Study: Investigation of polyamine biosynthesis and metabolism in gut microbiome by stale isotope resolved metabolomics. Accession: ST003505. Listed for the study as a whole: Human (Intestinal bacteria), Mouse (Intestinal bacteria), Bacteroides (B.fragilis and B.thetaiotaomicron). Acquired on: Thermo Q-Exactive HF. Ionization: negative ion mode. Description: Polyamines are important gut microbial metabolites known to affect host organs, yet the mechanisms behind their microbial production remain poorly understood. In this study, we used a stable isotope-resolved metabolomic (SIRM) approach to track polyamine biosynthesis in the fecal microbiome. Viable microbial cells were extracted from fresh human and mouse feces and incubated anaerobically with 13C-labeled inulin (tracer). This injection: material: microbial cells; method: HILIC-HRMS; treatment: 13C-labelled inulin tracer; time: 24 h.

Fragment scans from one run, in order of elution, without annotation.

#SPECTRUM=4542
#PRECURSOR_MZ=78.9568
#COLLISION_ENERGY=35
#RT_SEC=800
#MZ	norm. int. [%]
78.9568	100
78.9167	4

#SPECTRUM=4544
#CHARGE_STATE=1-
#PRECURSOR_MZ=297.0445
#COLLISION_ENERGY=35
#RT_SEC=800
#MZ	norm. int. [%]
297.0445	100
149.0071	92
264.9821	54
281.0135	26
282.9932	9
265.9818	8
150.0069	5
282.0135	5
223.0259	5
74.9885	4
92.9989	3
78.9568	1
89.0404	1
283.9924	1
79.9551	1

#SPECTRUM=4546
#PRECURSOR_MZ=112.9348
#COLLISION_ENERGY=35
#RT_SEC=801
#MZ	norm. int. [%]
112.9349	100
68.9936	80
79.9550	12
71.0480	2
110.9978	1
57.9569	1
67.0122	1

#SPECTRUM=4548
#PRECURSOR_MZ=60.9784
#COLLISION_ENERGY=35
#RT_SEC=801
#MZ	norm. int. [%]
60.9911	100

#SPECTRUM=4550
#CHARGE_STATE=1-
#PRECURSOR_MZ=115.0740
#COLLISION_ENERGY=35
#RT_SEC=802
#MZ	norm. int. [%]
115.0741	100
83.0116	22
71.0117	16
59.0117	1
89.0731	1

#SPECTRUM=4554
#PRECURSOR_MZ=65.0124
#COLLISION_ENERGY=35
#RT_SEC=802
#MZ	norm. int. [%]
65.0124	100
64.0046	1
63.9905	1

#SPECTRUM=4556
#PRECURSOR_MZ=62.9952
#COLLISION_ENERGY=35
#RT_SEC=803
#MZ	norm. int. [%]
61.9863	100
62.9953	8

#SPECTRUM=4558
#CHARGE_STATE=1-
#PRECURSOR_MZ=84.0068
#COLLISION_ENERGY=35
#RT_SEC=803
#MZ	norm. int. [%]
78.5457	100

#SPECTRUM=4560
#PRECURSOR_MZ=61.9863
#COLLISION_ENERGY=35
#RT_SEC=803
#MZ	norm. int. [%]
60.9911	100
61.9863	58

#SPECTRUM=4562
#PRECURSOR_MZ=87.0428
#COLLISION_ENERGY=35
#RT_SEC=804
#MZ	norm. int. [%]
87.0429	100
85.9973	2
87.0065	1

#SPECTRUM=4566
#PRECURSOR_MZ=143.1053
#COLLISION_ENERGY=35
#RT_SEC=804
#MZ	norm. int. [%]
143.1053	100
99.9234	6
78.9977	2
99.0427	1
79.9550	1
83.0116	1
65.9962	1
100.0205	1

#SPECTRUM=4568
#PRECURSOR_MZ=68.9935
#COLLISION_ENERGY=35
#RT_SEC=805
#MZ	norm. int. [%]
68.9936	100
50.0018	1
